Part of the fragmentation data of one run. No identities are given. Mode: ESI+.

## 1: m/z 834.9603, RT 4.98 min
m/z (Th);INTENSITY
136.0747;18
229.1537;100
230.1139;23
244.1281;27
292.1273;53
377.1823;60
378.1832;17
421.1712;56
428.2151;18
430.2097;18
473.2717;16
790.4133;16
832.4512;18
834.9622;34

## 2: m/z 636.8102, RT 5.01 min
m/z (Th);INTENSITY
159.0741;8
167.0806;7
183.1482;5
185.0913;6
211.1430;5
212.1019;18
229.1536;100
230.1571;14
309.1433;5
314.1691;21
440.2491;17
516.2094;5
534.2197;18
535.2228;6

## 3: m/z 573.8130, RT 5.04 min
m/z (Th);INTENSITY
171.1482;52
199.1067;23
199.1429;27
227.1020;32
245.1272;13
292.1645;12
342.1814;16
344.1804;51
426.2177;29
455.2641;25
472.2920;13
474.7435;100
475.2452;53
475.7460;18

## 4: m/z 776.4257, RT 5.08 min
m/z (Th);INTENSITY
230.1124;13
245.1122;100
246.1156;12
296.1953;7
331.1600;10
395.2650;7
455.2650;6
583.3232;29
584.3256;9
626.3502;11
707.4072;15
708.4069;7
725.4186;34
726.4228;13

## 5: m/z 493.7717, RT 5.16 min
m/z (Th);INTENSITY
116.0689;100
136.0744;78
155.0800;30
182.0795;22
183.1492;30
217.1317;26
230.0754;27
233.1269;35
235.1419;25
247.1033;27
261.1224;29
337.2231;38
358.1344;42
365.2192;23

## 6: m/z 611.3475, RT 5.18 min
m/z (Th);INTENSITY
171.1478;11
197.1274;16
199.1065;9
199.1426;30
227.1017;17
229.1536;14
245.1122;100
246.1165;10
296.1959;18
342.1805;16
344.1798;26
455.2630;16
583.3217;32
584.3248;11

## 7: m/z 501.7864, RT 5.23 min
m/z (Th);INTENSITY
136.0742;29
155.0800;20
183.1478;8
185.1633;51
213.1580;31
217.1323;33
229.1532;100
230.1566;13
233.1268;9
245.1268;30
261.1220;13
286.1749;26
383.2280;41
399.2017;16

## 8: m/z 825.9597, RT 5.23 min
m/z (Th);INTENSITY
227.1017;20
230.1125;16
244.1278;23
331.1600;15
344.1797;100
345.1844;18
395.2655;12
583.3236;32
584.3251;11
626.3502;16
707.4041;23
708.4078;11
725.4190;49
726.4193;22

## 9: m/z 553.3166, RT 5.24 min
m/z (Th);INTENSITY
116.0688;12
169.1312;7
173.1270;7
183.1471;9
215.1376;100
216.1408;13
226.1537;34
229.1531;12
254.1491;16
308.1956;16
316.1848;8
391.2330;11
409.2444;11
537.3027;10

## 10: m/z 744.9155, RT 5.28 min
m/z (Th);INTENSITY
169.1321;41
197.1281;12
229.1538;100
230.1574;15
338.1333;32
409.2078;37
410.2129;7
437.2020;63
438.2052;14
550.2850;19
607.3068;10
624.8771;7
625.3778;8
686.3995;9

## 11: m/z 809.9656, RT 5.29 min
m/z (Th);INTENSITY
200.1385;4
263.1378;15
360.1908;100
361.1944;22
362.1965;3
459.2601;4
555.3129;4
638.3487;4

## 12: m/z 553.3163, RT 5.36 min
m/z (Th);INTENSITY
183.1482;5
195.1110;5
215.1377;100
216.1416;10
226.1542;33
229.1527;8
230.1120;4
254.1495;14
308.1963;13
316.1840;7
326.2064;7
391.2337;8
409.2418;9
537.3041;9

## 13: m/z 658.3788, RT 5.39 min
m/z (Th);INTENSITY
155.0806;10
229.1531;100
230.1567;12
245.1126;81
246.1151;10
302.1489;11
342.1807;16
376.2224;11
427.2688;8
455.2648;16
530.2966;33
531.2985;11
583.3246;27
584.3276;9

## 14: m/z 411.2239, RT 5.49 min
m/z (Th);INTENSITY
127.0852;10
155.0803;20
167.0800;20
169.1319;100
195.0752;31
197.1272;46
213.0864;28
215.1380;75
241.0804;15
272.1598;23
310.2114;10
338.1333;23
367.2324;38
409.2069;14

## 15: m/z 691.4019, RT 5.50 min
m/z (Th);INTENSITY
199.1068;33
215.1377;99
227.1018;52
244.1278;36
272.1600;68
342.1810;31
344.1803;100
393.2497;36
411.1862;23
421.2430;33
455.2622;38
478.2668;47
583.3233;79
584.3253;39

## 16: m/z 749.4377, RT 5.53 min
m/z (Th);INTENSITY
169.1325;4
183.1460;5
212.1034;5
213.1217;100
214.1256;11
215.1377;6
226.1547;8
229.1541;15
244.1286;17
245.1142;7
254.1492;8
428.2155;5
440.2481;5
638.3519;8

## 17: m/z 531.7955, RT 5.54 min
m/z (Th);INTENSITY
112.1102;6
169.1320;14
183.1117;22
197.1273;11
211.1438;8
215.1377;100
216.1410;11
229.1536;59
230.1571;8
272.1588;11
275.1739;27
276.1767;6
308.1958;10
409.2437;11

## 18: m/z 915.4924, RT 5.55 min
m/z (Th);INTENSITY
217.1338;9
229.1532;31
245.1149;17
261.1576;16
274.0901;9
286.1741;9
289.1537;40
383.2279;100
384.2291;23
386.2067;14
399.2030;8
533.2735;8
627.3513;28
628.3517;9

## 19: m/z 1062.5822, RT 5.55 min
m/z (Th);INTENSITY
215.1368;19
308.1937;15
331.1597;12
409.2430;23
519.2953;20
537.3030;28
620.3416;17
638.3501;100
639.3557;35
848.4541;38
849.4538;20
852.4839;93
853.4855;45
854.4856;10

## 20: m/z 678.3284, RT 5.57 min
m/z (Th);INTENSITY
167.0795;6
185.0901;6
199.0705;21
212.1020;18
229.1536;100
230.1567;13
244.1282;11
245.1149;9
270.1073;10
436.1812;5
440.2486;24
534.2191;23
535.2231;7
647.3036;14

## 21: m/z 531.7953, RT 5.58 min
m/z (Th);INTENSITY
112.1108;12
162.0907;8
183.1108;19
183.1472;10
211.1432;10
215.1383;100
216.1405;14
229.1541;75
230.1588;8
272.1589;8
275.1749;28
308.1941;11
391.2308;6
409.2415;10

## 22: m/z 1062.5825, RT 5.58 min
m/z (Th);INTENSITY
215.1369;24
229.1543;17
245.1120;26
308.1949;20
409.2438;29
519.2912;18
537.3027;31
620.3403;23
638.3503;100
639.3545;39
848.4529;38
849.4606;14
852.4823;88
853.4866;40

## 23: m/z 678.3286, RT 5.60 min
m/z (Th);INTENSITY
167.0814;10
183.1481;11
199.0700;22
212.1018;25
229.1534;100
230.1136;15
244.1273;46
245.1146;50
246.1333;17
270.1104;10
341.1839;11
440.2521;19
534.2153;20
647.3010;13

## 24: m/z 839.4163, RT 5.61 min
m/z (Th);INTENSITY
212.1025;27
227.1029;30
229.1535;50
230.1113;27
244.1275;31
245.1129;90
284.1236;100
344.1785;65
369.2110;29
397.2066;64
496.2814;32
583.3266;54
643.3309;64
644.3337;27

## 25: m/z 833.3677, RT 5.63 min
m/z (Th);INTENSITY
136.0747;12
185.0911;9
225.1221;6
229.1539;13
260.1232;100
261.1263;12
340.1497;33
341.1527;6
383.1915;17
411.1866;46
412.1909;10
423.1853;7
546.2543;4
574.2499;8

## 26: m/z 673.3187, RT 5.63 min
m/z (Th);INTENSITY
147.0746;15
197.1274;9
205.0963;4
211.1070;4
225.1271;4
227.1022;5
229.1521;10
231.1091;5
244.1279;100
245.1294;12
267.1327;23
268.1375;5
316.1294;5
341.1797;4

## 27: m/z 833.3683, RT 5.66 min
m/z (Th);INTENSITY
136.0731;9
185.0912;10
215.1376;11
225.1205;9
229.1533;23
244.1287;10
260.1228;100
261.1269;14
326.2066;25
340.1504;32
341.1539;9
383.1906;16
411.1859;46
412.1915;8

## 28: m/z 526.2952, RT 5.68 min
m/z (Th);INTENSITY
98.0951;7
120.0785;13
195.1119;11
197.1637;27
209.0925;7
217.1337;8
225.1590;18
245.1129;100
246.1156;13
342.1804;35
343.1833;7
427.2676;11
455.2669;24
472.2916;8

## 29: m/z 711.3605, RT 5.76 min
m/z (Th);INTENSITY
195.1113;9
212.1376;9
226.1169;11
229.1535;22
278.1487;11
323.1709;22
331.1598;25
391.2338;9
419.2278;10
428.2121;100
429.2155;22
599.3180;14
673.3372;21
698.3836;16

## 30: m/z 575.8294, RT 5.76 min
m/z (Th);INTENSITY
183.1475;16
197.1637;35
198.0879;28
199.1057;32
225.1582;31
227.1030;45
229.1149;19
229.1532;100
230.1571;20
245.1263;20
342.1802;36
344.1789;62
345.1835;19
455.2651;30

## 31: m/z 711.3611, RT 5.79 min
m/z (Th);INTENSITY
226.1170;11
229.1531;20
278.1484;9
323.1696;23
331.1599;24
419.2285;9
428.2122;100
429.2154;24
526.2687;9
599.3187;15
673.3370;20
674.3383;10
698.3845;17
709.3168;11

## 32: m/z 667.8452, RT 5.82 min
m/z (Th);INTENSITY
147.0741;7
209.0913;6
227.1027;6
229.1535;11
244.1276;56
245.1295;11
278.1479;9
296.1599;7
341.1808;100
342.1851;19
391.2332;8
526.2658;8
599.3192;9
617.3297;6

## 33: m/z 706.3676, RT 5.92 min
m/z (Th);INTENSITY
213.0861;8
230.1122;100
231.1147;9
312.1556;8
337.2224;20
365.2175;24
383.2278;22
411.2221;40
412.2256;9
574.2877;10
594.3243;17
595.3265;6
609.3381;15
610.3417;6

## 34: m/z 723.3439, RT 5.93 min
m/z (Th);INTENSITY
212.1018;20
229.1536;100
230.1129;17
230.1569;9
280.2010;20
289.1029;13
360.1393;14
379.1936;15
439.2907;44
440.2487;31
440.2932;17
534.2202;16
720.3585;15
721.3638;10

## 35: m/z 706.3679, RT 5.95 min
m/z (Th);INTENSITY
213.0850;13
229.1531;22
230.1131;100
231.1160;16
245.1203;12
312.1549;13
337.2218;23
365.2184;24
383.2263;26
411.2218;50
412.2226;13
574.2857;13
594.3237;17
609.3381;16

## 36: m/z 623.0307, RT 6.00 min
m/z (Th);INTENSITY
229.1517;8
331.9524;10
351.9603;9
393.9693;16
413.9790;11
415.9719;12
455.9868;18
457.9818;8
475.9926;21
477.9902;41
540.0055;92
541.0073;12
558.0159;31
623.0314;100

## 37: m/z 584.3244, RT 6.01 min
m/z (Th);INTENSITY
197.1277;100
197.1625;58
199.1075;48
215.1371;67
227.1022;83
229.1159;34
229.1532;90
245.1206;38
263.1351;95
293.1501;72
321.1414;34
344.1844;73
354.1651;42
360.1919;87

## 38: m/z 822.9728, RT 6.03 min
m/z (Th);INTENSITY
215.1373;4
226.1557;5
229.1535;5
230.1111;4
244.1324;3
245.1114;3
254.1476;3
263.1367;12
308.1977;3
360.1915;100
361.1929;21
459.2692;4
638.3526;5

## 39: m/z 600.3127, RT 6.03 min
m/z (Th);INTENSITY
116.0692;7
120.0790;6
180.0388;8
183.1474;46
211.1424;29
217.1319;22
229.1542;17
245.1282;10
247.1176;100
248.1221;13
275.1127;47
326.2035;10
360.1921;6
372.1675;7

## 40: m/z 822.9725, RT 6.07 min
m/z (Th);INTENSITY
197.1278;3
215.1380;3
226.1531;4
229.1536;5
230.1115;6
244.1270;5
245.1143;5
254.1478;3
263.1400;12
360.1910;100
361.1932;21
638.3484;5

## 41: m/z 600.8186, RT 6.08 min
m/z (Th);INTENSITY
183.1469;26
211.1433;29
217.1328;18
229.1536;85
245.1275;22
247.1182;34
275.1121;35
286.1758;25
312.1550;16
326.2070;18
360.1917;16
383.2289;100
384.2317;21
411.2238;29

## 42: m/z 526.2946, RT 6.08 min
m/z (Th);INTENSITY
120.0790;10
195.1117;6
197.1638;28
217.1312;7
225.1594;17
245.1122;100
246.1149;14
314.1836;6
342.1808;36
343.1820;5
427.2694;12
455.2631;28
456.2666;7
472.2917;9

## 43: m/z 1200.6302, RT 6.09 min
m/z (Th);INTENSITY
229.1533;13
383.2274;100
384.2296;21
399.2011;12
408.1942;4
411.2224;18
574.2876;18
575.2905;7
627.3490;70
628.3527;24
629.3579;4
790.4134;14
791.4189;6
818.4080;6

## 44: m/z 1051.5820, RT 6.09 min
m/z (Th);INTENSITY
225.1575;14
245.1122;50
342.1781;16
373.1694;10
455.2651;34
456.2646;10
583.3223;100
584.3260;35
807.4750;23
808.4816;11
827.4315;95
828.4334;41
829.4364;13
1051.5834;18

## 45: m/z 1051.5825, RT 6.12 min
m/z (Th);INTENSITY
225.1586;12
245.1122;58
342.1817;13
373.1704;10
455.2643;28
555.3262;10
583.3230;100
584.3250;36
807.4756;20
808.4783;10
827.4302;80
828.4345;41
829.4398;10
1051.5804;16

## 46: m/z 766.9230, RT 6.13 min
m/z (Th);INTENSITY
169.1329;21
227.1020;24
310.1390;17
344.1807;100
345.1854;17
381.2126;28
409.2075;85
410.2103;16
480.2827;19
508.2758;98
509.2787;34
583.3232;75
584.3261;25
607.3435;38

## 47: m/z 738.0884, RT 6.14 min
m/z (Th);INTENSITY
199.1055;17
226.1539;47
227.1008;27
229.1541;18
230.1115;10
245.1181;14
254.1476;27
342.1811;14
344.1807;100
345.1846;16
455.2614;19
583.3228;44
584.3293;19
638.3505;13

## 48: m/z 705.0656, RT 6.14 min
m/z (Th);INTENSITY
226.1534;25
229.1521;6
244.1287;10
245.1122;100
246.1166;12
254.1499;17
308.1945;5
342.1814;10
455.2655;12
472.2934;6
583.3218;26
584.3275;12
638.3497;9
639.3539;6

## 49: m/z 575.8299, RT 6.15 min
m/z (Th);INTENSITY
197.1629;74
199.1058;43
211.1426;26
215.1394;100
222.1238;64
225.1569;37
227.1013;63
229.1174;29
229.1534;64
326.2065;88
342.1818;58
344.1800;89
455.2647;83
472.2897;27

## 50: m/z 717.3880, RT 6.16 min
m/z (Th);INTENSITY
169.1317;11
245.1119;100
246.1152;10
342.1794;10
381.2110;15
409.2071;39
410.2109;9
455.2639;11
480.2795;13
508.2755;41
509.2782;13
583.3231;37
584.3249;13
607.3445;17

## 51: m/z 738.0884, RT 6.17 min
m/z (Th);INTENSITY
199.1064;16
226.1529;54
227.1025;42
229.1526;27
245.1145;28
254.1487;39
342.1799;24
344.1814;100
345.1861;21
409.2398;14
455.2640;20
583.3241;63
584.3260;25
638.3501;15

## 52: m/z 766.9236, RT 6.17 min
m/z (Th);INTENSITY
227.1024;24
229.1540;41
230.1157;25
244.1280;36
245.1119;27
344.1794;100
381.2135;27
409.2076;68
410.2105;21
480.2827;23
508.2763;78
583.3244;56
584.3223;23
607.3448;21

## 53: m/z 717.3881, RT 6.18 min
m/z (Th);INTENSITY
169.1317;12
245.1125;100
246.1155;12
310.1391;11
381.2121;18
409.2071;43
410.2115;11
455.2651;14
480.2790;12
508.2767;42
509.2792;12
583.3230;43
584.3264;15
607.3447;13

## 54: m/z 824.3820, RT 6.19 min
m/z (Th);INTENSITY
212.1022;15
217.0816;9
229.1534;100
230.1563;13
288.1181;10
376.1489;11
440.2480;53
441.2522;11
473.1664;17
491.1762;55
492.1795;12
534.2195;16
562.2144;35
647.3026;16

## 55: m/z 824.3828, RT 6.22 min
m/z (Th);INTENSITY
212.1003;23
217.0801;17
229.1535;100
244.1296;29
245.1104;30
344.1759;28
376.1496;23
440.2515;58
441.2517;18
452.1818;27
491.1747;41
492.1779;23
534.2175;23
562.2134;26

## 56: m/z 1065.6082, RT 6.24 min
m/z (Th);INTENSITY
226.1557;7
245.1117;100
246.1152;13
254.1477;6
355.1596;5
356.1466;5
373.1694;15
583.3229;27
584.3219;9
827.4298;41
828.4327;21
829.4270;7
891.4896;7
1032.6075;6

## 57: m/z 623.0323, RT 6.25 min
m/z (Th);INTENSITY
331.9513;8
351.9604;8
353.9528;6
393.9709;20
413.9759;12
415.9721;11
455.9866;15
475.9945;17
477.9896;33
478.9866;5
540.0050;100
541.0029;12
558.0167;30
623.0319;98

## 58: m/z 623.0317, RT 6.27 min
m/z (Th);INTENSITY
289.9412;7
331.9529;12
351.9594;7
393.9690;20
413.9758;13
415.9714;17
455.9873;18
457.9814;6
475.9932;18
477.9897;36
540.0056;100
541.0079;12
558.0159;33
623.0305;92

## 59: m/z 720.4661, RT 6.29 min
m/z (Th);INTENSITY
140.1416;9
147.0743;11
169.1323;11
229.1521;10
244.1276;100
245.1312;14
253.2258;31
254.2298;7
281.2206;56
282.2248;8
378.2747;15
440.2503;10
477.3421;10
478.3458;6

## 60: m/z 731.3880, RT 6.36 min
m/z (Th);INTENSITY
169.1307;15
227.1037;26
229.1533;56
230.1109;15
244.1278;13
245.1132;100
263.1356;13
344.1807;23
406.1939;14
437.2025;26
440.2488;12
536.2707;33
583.3241;41
584.3259;22

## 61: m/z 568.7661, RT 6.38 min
m/z (Th);INTENSITY
169.0957;14
186.1218;100
187.1211;9
201.1225;39
214.1167;15
229.1169;10
284.1223;54
312.1532;26
313.1577;12
330.1630;16
369.2137;17
397.2081;31
398.2151;10
496.2770;16

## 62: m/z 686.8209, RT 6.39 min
m/z (Th);INTENSITY
212.1010;29
215.1400;12
229.1544;100
230.1148;20
244.1283;22
245.1122;61
263.1387;11
342.1800;13
353.2285;53
354.2314;19
440.2476;29
583.3176;23
638.3541;11
647.3037;12

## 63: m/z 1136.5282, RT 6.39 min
m/z (Th);INTENSITY
284.1253;19
344.1838;15
397.2056;44
496.2776;27
527.2054;14
610.3208;30
625.3203;18
709.3843;29
825.4327;50
826.4427;23
923.4188;84
924.4177;43
1038.5460;22
1136.5322;100

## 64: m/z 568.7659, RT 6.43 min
m/z (Th);INTENSITY
141.1006;12
155.0804;11
169.0960;12
186.1223;100
187.1252;13
201.1222;36
214.1169;21
284.1226;63
285.1261;10
312.1545;27
330.1653;10
369.2127;18
397.2068;39
496.2764;13

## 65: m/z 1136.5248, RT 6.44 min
m/z (Th);INTENSITY
284.1215;23
397.2081;30
496.2755;28
610.3160;27
625.3208;18
709.3887;23
825.4359;55
826.4401;23
923.4124;100
924.4158;44
925.4166;12
1038.5427;26
1039.5448;15
1136.5248;100

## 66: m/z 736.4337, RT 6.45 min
m/z (Th);INTENSITY
229.1548;7
244.1291;12
245.1234;3
307.1242;12
406.1946;100
407.1967;20
408.1971;5

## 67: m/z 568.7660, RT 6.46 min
m/z (Th);INTENSITY
141.1012;11
155.0795;9
169.0957;16
186.1222;100
187.1257;9
201.1221;34
214.1174;20
266.1494;9
284.1233;63
312.1537;30
330.1637;12
369.2117;18
397.2075;35
496.2739;13

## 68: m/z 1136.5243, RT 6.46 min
m/z (Th);INTENSITY
284.1223;11
397.2063;30
496.2757;24
610.3196;17
625.3174;13
709.3880;22
825.4370;45
826.4376;19
923.4117;85
924.4149;40
925.4177;11
1038.5490;23
1039.5515;12
1136.5249;100

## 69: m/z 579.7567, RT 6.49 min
m/z (Th);INTENSITY
127.0849;8
141.0990;9
155.0817;7
169.0942;13
186.1223;100
187.1242;10
201.1210;19
214.1178;26
229.1551;10
284.1225;31
312.1537;14
369.2108;10
397.2076;23
496.2757;11

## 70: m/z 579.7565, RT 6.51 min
m/z (Th);INTENSITY
141.0995;13
169.0961;11
186.1223;100
187.1245;8
201.1217;17
214.1169;25
229.1557;7
284.1217;28
285.1248;7
312.1545;14
369.2151;9
397.2076;20
398.2072;8
496.2701;9

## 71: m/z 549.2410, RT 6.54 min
m/z (Th);INTENSITY
195.0754;10
216.0998;9
229.1535;100
230.1123;13
230.1572;19
241.0806;21
244.0914;23
258.1083;17
355.1242;12
369.1402;20
373.1360;9
484.1756;9
501.1929;9
547.2723;23

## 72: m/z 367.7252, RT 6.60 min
m/z (Th);INTENSITY
112.1094;5
130.0478;8
147.0770;14
154.1218;100
169.1342;12
182.1163;58
183.1165;6
227.1008;10
244.1252;26
245.1310;6
251.1344;6
267.2065;26
295.2007;32
296.2048;9

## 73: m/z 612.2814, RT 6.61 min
m/z (Th);INTENSITY
177.1140;23
183.1507;20
186.1237;100
214.1162;29
229.1537;22
244.1281;28
245.1135;35
263.1345;18
266.1504;15
284.1273;52
284.1601;16
288.1539;30
369.2126;24
397.2094;28

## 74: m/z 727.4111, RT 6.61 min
m/z (Th);INTENSITY
183.1487;10
194.0558;5
211.1424;4
229.1530;100
230.1566;12
244.1269;6
245.1106;7
261.1328;79
262.1347;11
289.1276;78
290.1302;13
386.1797;21
387.1833;8
439.2908;8

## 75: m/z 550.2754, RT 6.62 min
m/z (Th);INTENSITY
133.0584;14
155.0807;32
183.1472;38
213.0850;25
229.1534;68
230.1125;100
230.1580;13
241.0812;22
244.0927;15
252.1337;17
337.2212;38
359.1596;26
365.2150;23
369.1390;14

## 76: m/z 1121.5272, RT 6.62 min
m/z (Th);INTENSITY
229.1547;8
230.1130;9
337.2203;11
359.1607;7
365.2151;22
366.2199;9
440.2528;7
594.3217;34
595.3277;23
596.3243;10
870.4332;6
1104.4948;10
1119.4519;11
1121.5312;100

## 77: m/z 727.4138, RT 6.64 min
m/z (Th);INTENSITY
183.1499;14
215.1392;9
229.1534;100
230.1135;11
230.1583;11
244.1288;15
245.1121;21
261.1344;55
262.1399;11
263.1384;12
284.1212;11
289.1264;53
386.1806;11
439.2931;10

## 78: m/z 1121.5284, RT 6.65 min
m/z (Th);INTENSITY
229.1546;9
230.1118;17
245.1167;11
274.0899;9
337.2270;12
344.1816;8
359.1623;11
365.2167;20
583.3204;11
594.3220;26
595.3251;22
1104.4951;9
1119.4736;14
1121.5236;100

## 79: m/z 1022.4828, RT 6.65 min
m/z (Th);INTENSITY
229.1548;19
230.1131;16
245.1165;13
383.1932;18
397.2064;22
468.2844;17
496.2776;41
497.2801;16
595.3446;37
625.3139;14
924.5076;58
925.5006;23
1019.4977;17
1022.4827;100

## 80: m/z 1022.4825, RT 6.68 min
m/z (Th);INTENSITY
244.1283;9
245.1122;13
284.1219;11
383.1889;18
397.2047;22
468.2839;11
496.2754;48
497.2776;16
595.3474;24
724.3879;13
924.5056;35
925.5079;16
1019.4913;15
1022.4824;100

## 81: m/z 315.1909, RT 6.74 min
m/z (Th);INTENSITY
128.1074;5
132.1037;4
135.0289;21
140.1054;4
152.0550;100
153.0390;19
154.1565;6
155.1113;4
156.1010;10
188.0692;4
207.0512;6
231.1192;4
252.1040;4
269.0792;4

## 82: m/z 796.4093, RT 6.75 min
m/z (Th);INTENSITY
183.1500;38
199.1050;16
211.1426;60
215.1349;16
217.1161;98
229.1537;31
244.1289;26
268.1613;19
294.1793;21
312.1914;100
318.1677;34
366.1631;49
528.3065;23
580.2933;15

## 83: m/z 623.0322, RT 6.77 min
m/z (Th);INTENSITY
229.1543;8
331.9557;13
351.9578;9
393.9706;16
413.9794;11
415.9724;11
455.9865;16
457.9814;8
475.9920;23
477.9870;36
540.0068;90
541.0086;10
558.0167;30
623.0320;100

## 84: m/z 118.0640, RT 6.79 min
m/z (Th);INTENSITY
105.0622;4
118.0626;100

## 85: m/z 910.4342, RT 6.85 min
m/z (Th);INTENSITY
169.1321;4
229.1529;28
230.1115;8
244.1259;7
245.1062;4
284.1260;5
287.1735;4
344.1843;9
360.1953;4
383.2330;6
384.2371;6
797.3459;10
908.4299;7
910.4309;100

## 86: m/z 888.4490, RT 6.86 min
m/z (Th);INTENSITY
155.0791;10
215.1361;12
229.1524;64
244.1262;12
245.1117;10
286.1751;16
287.1803;9
344.1801;13
359.1561;24
365.2203;8
383.2278;100
384.2293;19
885.4562;11
886.4821;8

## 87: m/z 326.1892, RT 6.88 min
m/z (Th);INTENSITY
116.0687;13
130.0458;7
137.0688;8
147.0757;13
151.1217;8
178.0698;11
179.1168;100
184.1323;12
197.1264;8
207.1108;50
208.1108;7
227.1017;9
244.1296;33
324.1913;93

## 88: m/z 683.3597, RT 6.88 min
m/z (Th);INTENSITY
133.0587;4
213.0862;8
230.1124;100
231.1158;13
327.1909;4
355.1873;13

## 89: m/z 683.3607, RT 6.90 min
m/z (Th);INTENSITY
133.0587;4
213.0863;11
230.1124;100
231.1155;12
327.1902;4
355.1863;11

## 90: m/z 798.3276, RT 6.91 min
m/z (Th);INTENSITY
229.1553;6
230.1115;5
244.1281;5
245.1190;3
362.1316;4
372.1524;6
441.1724;4
459.1832;59
460.1865;13
528.2086;4
574.2112;18
711.2949;4
780.3144;5
798.3290;100

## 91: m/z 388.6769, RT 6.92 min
m/z (Th);INTENSITY
132.0790;13
136.0742;77
159.0755;25
185.0902;12
188.1420;67
197.1272;97
198.1312;13
203.1010;100
204.1057;10
225.1208;16
245.1622;21
273.1595;12
277.1532;47
340.1461;9

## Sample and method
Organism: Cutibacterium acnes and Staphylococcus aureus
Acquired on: maXis
Study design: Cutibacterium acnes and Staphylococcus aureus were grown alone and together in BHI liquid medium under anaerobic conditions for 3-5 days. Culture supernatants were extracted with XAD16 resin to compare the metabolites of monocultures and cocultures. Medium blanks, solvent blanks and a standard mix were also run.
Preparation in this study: Supernatant adsorbed on XAD16 resin (4 h shaking), eluted with methanol, freeze-dried, resuspended; UPLC C18 (Kinetex 50x2.1 mm), maXis Q-TOF, ESI positive.
Strain: KPA171202 and JE2
Method: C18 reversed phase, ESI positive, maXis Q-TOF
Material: culture supernatant XAD16 extract
Medium: BHI liquid medium
Treatment: coculture
Setting: anaerobic culture
Dataset: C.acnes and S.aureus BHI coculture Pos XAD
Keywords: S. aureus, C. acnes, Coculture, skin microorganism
